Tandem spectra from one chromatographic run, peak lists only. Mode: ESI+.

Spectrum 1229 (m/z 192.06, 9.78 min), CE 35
| m/z | rel. int. |
|---|---|
| 104.10 | 134 |
| 110.05 | 134 |
| 117.10 | 80 |
| 118.93 | 572 |
| 130.85 | 137 |
| 135.00 | 103 |
| 135.91 | 489 |
| 145.88 | 511 |
| 147.03 | 180 |
| 147.87 | 337 |
| 150.92 | 563 |
| 156.16 | 871 |
| 163.90 | 48 |
| 169.04 | 189 |
| 171.01 | 999 |
| 174.24 | 392 |
| 174.89 | 79 |
| 179.75 | 127 |
| 183.08 | 538 |

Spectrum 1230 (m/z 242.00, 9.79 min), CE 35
| m/z | rel. int. |
|---|---|
| 184.94 | 145 |
| 197.98 | 70 |
| 202.84 | 126 |
| 215.91 | 25 |
| 220.79 | 25 |
| 225.86 | 999 |

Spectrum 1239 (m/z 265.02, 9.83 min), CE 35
| m/z | rel. int. |
|---|---|
| 223.87 | 999 |
| 241.76 | 178 |

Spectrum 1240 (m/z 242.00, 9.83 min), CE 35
| m/z | rel. int. |
|---|---|
| 182.93 | 139 |
| 195.93 | 68 |
| 200.91 | 288 |
| 223.85 | 999 |
| 241.79 | 85 |

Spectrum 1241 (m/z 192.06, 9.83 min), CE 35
| m/z | rel. int. |
|---|---|
| 73.04 | 84 |
| 119.84 | 139 |
| 128.05 | 151 |
| 135.96 | 93 |
| 144.89 | 188 |
| 145.87 | 144 |
| 146.97 | 170 |
| 147.94 | 999 |
| 148.89 | 69 |
| 149.86 | 533 |
| 150.92 | 410 |
| 156.01 | 473 |
| 162.08 | 76 |
| 163.93 | 174 |
| 168.97 | 387 |
| 170.88 | 647 |
| 171.48 | 288 |
| 173.63 | 175 |
| 174.24 | 579 |
| 179.89 | 181 |
| 182.04 | 174 |
| 183.05 | 525 |

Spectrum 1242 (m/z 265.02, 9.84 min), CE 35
| m/z | rel. int. |
|---|---|
| 225.81 | 999 |
| 243.22 | 50 |
| 243.90 | 151 |

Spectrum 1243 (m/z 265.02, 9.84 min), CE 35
| m/z | rel. int. |
|---|---|
| 224.80 | 999 |
| 242.67 | 197 |

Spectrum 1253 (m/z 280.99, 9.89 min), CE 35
| m/z | rel. int. |
|---|---|
| 150.85 | 22 |
| 165.10 | 21 |
| 166.86 | 29 |
| 192.84 | 27 |
| 200.13 | 41 |
| 207.08 | 23 |
| 209.96 | 21 |
| 225.18 | 21 |
| 234.94 | 117 |
| 236.93 | 244 |
| 239.88 | 143 |
| 240.88 | 26 |
| 242.37 | 26 |
| 249.05 | 69 |
| 251.00 | 78 |
| 253.00 | 167 |
| 254.09 | 51 |
| 258.04 | 47 |
| 263.03 | 145 |
| 264.98 | 999 |
| 267.04 | 26 |
| 268.61 | 71 |

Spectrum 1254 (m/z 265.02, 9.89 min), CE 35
| m/z | rel. int. |
|---|---|
| 224.09 | 145 |
| 224.89 | 999 |
| 242.65 | 222 |

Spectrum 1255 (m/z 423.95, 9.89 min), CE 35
| m/z | rel. int. |
|---|---|
| 309.01 | 127 |
| 309.97 | 380 |
| 310.85 | 137 |
| 326.75 | 48 |
| 327.82 | 91 |
| 377.89 | 39 |
| 381.06 | 26 |
| 382.84 | 999 |
| 395.71 | 21 |
| 397.01 | 37 |
| 398.56 | 23 |
| 399.89 | 103 |
| 400.60 | 166 |

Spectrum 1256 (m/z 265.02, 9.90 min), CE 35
| m/z | rel. int. |
|---|---|
| 225.80 | 999 |
| 243.26 | 40 |
| 243.89 | 129 |

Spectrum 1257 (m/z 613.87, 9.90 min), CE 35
| m/z | rel. int. |
|---|---|
| 214.87 | 74 |
| 483.72 | 20 |
| 499.08 | 47 |
| 499.87 | 99 |
| 516.74 | 34 |
| 517.70 | 26 |
| 539.95 | 65 |
| 540.83 | 31 |
| 566.81 | 162 |
| 567.86 | 999 |
| 583.95 | 42 |
| 584.83 | 109 |
| 585.64 | 289 |
| 586.78 | 26 |
| 590.43 | 25 |

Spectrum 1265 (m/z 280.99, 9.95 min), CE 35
| m/z | rel. int. |
|---|---|
| 129.20 | 31 |
| 167.89 | 32 |
| 183.11 | 45 |
| 188.12 | 47 |
| 193.11 | 33 |
| 195.19 | 40 |
| 200.78 | 54 |
| 202.15 | 34 |
| 235.00 | 36 |
| 236.99 | 200 |
| 237.85 | 40 |
| 239.02 | 72 |
| 239.88 | 197 |
| 253.00 | 177 |
| 257.78 | 39 |
| 263.03 | 81 |
| 264.02 | 51 |
| 264.99 | 999 |
| 267.00 | 32 |
| 270.91 | 40 |
| 272.09 | 131 |
| 277.07 | 37 |

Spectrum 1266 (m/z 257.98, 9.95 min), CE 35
| m/z | rel. int. |
|---|---|
| 198.87 | 999 |
| 211.97 | 100 |
| 213.98 | 24 |
| 216.25 | 28 |
| 216.92 | 228 |
| 234.82 | 31 |
| 239.79 | 250 |
| 249.34 | 25 |

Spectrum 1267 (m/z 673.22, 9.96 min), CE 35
| m/z | rel. int. |
|---|---|
| 442.85 | 36 |
| 444.97 | 28 |
| 542.91 | 36 |
| 556.81 | 255 |
| 558.04 | 335 |
| 558.86 | 999 |
| 559.92 | 146 |

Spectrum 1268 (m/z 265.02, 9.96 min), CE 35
| m/z | rel. int. |
|---|---|
| 225.20 | 112 |
| 225.86 | 999 |
| 243.71 | 185 |

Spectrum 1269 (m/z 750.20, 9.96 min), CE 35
| m/z | rel. int. |
|---|---|
| 272.23 | 126 |
| 558.32 | 40 |
| 592.11 | 33 |
| 600.00 | 47 |
| 600.62 | 36 |
| 614.63 | 49 |
| 620.94 | 999 |
| 634.30 | 71 |
| 635.48 | 48 |
| 636.82 | 901 |
| 646.98 | 51 |
| 653.27 | 38 |
| 654.07 | 56 |
| 654.88 | 106 |
| 657.07 | 51 |
| 661.66 | 38 |
| 675.52 | 39 |
| 693.66 | 43 |
| 703.72 | 238 |
| 704.45 | 90 |
| 721.60 | 81 |
| 731.69 | 96 |

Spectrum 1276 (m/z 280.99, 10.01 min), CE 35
| m/z | rel. int. |
|---|---|
| 167.05 | 22 |
| 182.99 | 27 |
| 209.42 | 25 |
| 221.07 | 31 |
| 234.87 | 27 |
| 236.52 | 53 |
| 237.12 | 56 |
| 238.81 | 85 |
| 239.92 | 74 |
| 248.97 | 35 |
| 252.93 | 199 |
| 254.90 | 29 |
| 257.79 | 30 |
| 263.00 | 186 |
| 265.00 | 999 |
| 267.08 | 29 |
| 269.09 | 25 |
| 281.17 | 26 |

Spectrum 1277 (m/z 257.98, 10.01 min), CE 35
| m/z | rel. int. |
|---|---|
| 198.97 | 999 |
| 211.99 | 192 |
| 213.95 | 31 |
| 215.86 | 23 |
| 216.83 | 375 |
| 234.89 | 64 |
| 239.84 | 212 |
| 248.58 | 22 |
| 257.93 | 30 |

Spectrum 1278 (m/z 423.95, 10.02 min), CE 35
| m/z | rel. int. |
|---|---|
| 308.94 | 232 |
| 309.94 | 396 |
| 310.99 | 158 |
| 326.87 | 29 |
| 327.86 | 64 |
| 328.78 | 44 |
| 367.71 | 23 |
| 377.30 | 52 |
| 377.98 | 74 |
| 382.85 | 999 |
| 395.71 | 47 |
| 399.56 | 36 |
| 400.51 | 146 |
| 405.47 | 21 |

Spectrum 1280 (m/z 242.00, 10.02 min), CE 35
| m/z | rel. int. |
|---|---|
| 155.66 | 32 |
| 172.02 | 21 |
| 184.87 | 702 |
| 194.26 | 26 |
| 197.88 | 325 |
| 199.00 | 49 |
| 199.94 | 91 |
| 200.83 | 77 |
| 202.82 | 686 |
| 214.61 | 23 |
| 215.74 | 93 |
| 220.64 | 63 |
| 225.89 | 999 |
| 232.51 | 38 |

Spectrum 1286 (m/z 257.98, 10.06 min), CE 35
| m/z | rel. int. |
|---|---|
| 198.84 | 999 |
| 211.98 | 73 |
| 213.51 | 34 |
| 216.85 | 485 |
| 229.77 | 60 |
| 234.24 | 39 |
| 234.86 | 104 |
| 235.59 | 24 |
| 239.74 | 178 |
| 246.23 | 55 |
| 258.12 | 22 |

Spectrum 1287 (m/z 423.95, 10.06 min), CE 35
| m/z | rel. int. |
|---|---|
| 309.03 | 35 |
| 309.95 | 155 |
| 311.06 | 104 |
| 327.99 | 47 |
| 377.57 | 24 |
| 380.42 | 34 |
| 382.99 | 999 |
| 400.49 | 220 |
| 405.36 | 40 |
| 405.96 | 27 |

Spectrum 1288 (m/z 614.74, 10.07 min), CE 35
| m/z | rel. int. |
|---|---|
| 500.09 | 66 |
| 500.80 | 23 |
| 515.99 | 21 |
| 525.86 | 36 |
| 540.98 | 33 |
| 561.46 | 34 |
| 567.80 | 446 |
| 568.87 | 999 |
| 569.88 | 21 |
| 584.10 | 41 |
| 585.24 | 229 |
| 586.08 | 163 |
| 586.84 | 165 |
| 594.20 | 30 |
| 596.69 | 361 |
| 600.47 | 37 |
| 605.10 | 37 |
| 608.14 | 45 |

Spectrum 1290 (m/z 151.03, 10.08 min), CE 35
| m/z | rel. int. |
|---|---|
| 109.79 | 999 |
| 127.83 | 48 |

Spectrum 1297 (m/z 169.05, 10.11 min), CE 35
| m/z | rel. int. |
|---|---|
| 127.87 | 999 |
| 145.82 | 60 |

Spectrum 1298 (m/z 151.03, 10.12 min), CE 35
| m/z | rel. int. |
|---|---|
| 109.82 | 999 |
| 127.77 | 53 |

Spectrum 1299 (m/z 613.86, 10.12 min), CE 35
| m/z | rel. int. |
|---|---|
| 374.31 | 160 |
| 456.28 | 226 |
| 468.28 | 81 |
| 482.80 | 102 |
| 487.37 | 169 |
| 497.84 | 123 |
| 499.54 | 151 |
| 504.25 | 88 |
| 522.29 | 134 |
| 523.03 | 132 |
| 539.92 | 141 |
| 548.60 | 278 |
| 557.61 | 100 |
| 559.97 | 166 |
| 566.28 | 118 |
| 567.40 | 518 |
| 568.03 | 999 |
| 584.22 | 280 |
| 585.52 | 403 |
| 590.12 | 88 |
| 591.35 | 81 |
| 599.71 | 83 |

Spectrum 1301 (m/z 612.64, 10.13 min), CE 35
| m/z | rel. int. |
|---|---|
| 252.10 | 132 |
| 441.51 | 146 |
| 450.15 | 287 |
| 467.12 | 102 |
| 497.76 | 264 |
| 498.88 | 144 |
| 523.10 | 445 |
| 531.26 | 409 |
| 540.38 | 253 |
| 546.98 | 155 |
| 557.41 | 302 |
| 559.14 | 269 |
| 566.12 | 848 |
| 566.89 | 999 |
| 574.99 | 104 |
| 582.37 | 300 |
| 583.08 | 310 |
| 583.92 | 927 |
| 584.78 | 252 |
| 593.71 | 157 |
| 594.66 | 169 |
| 597.25 | 469 |

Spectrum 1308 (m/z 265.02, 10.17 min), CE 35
| m/z | rel. int. |
|---|---|
| 223.90 | 999 |
| 241.67 | 173 |

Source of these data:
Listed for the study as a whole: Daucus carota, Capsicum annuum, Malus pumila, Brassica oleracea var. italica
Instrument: LTQ-FT (Thermo Fisher Scientific)
Sample: organism: Capsicum annuum; isolate: KDRI2022_SE62_KP008; tissue: fruit
Dataset: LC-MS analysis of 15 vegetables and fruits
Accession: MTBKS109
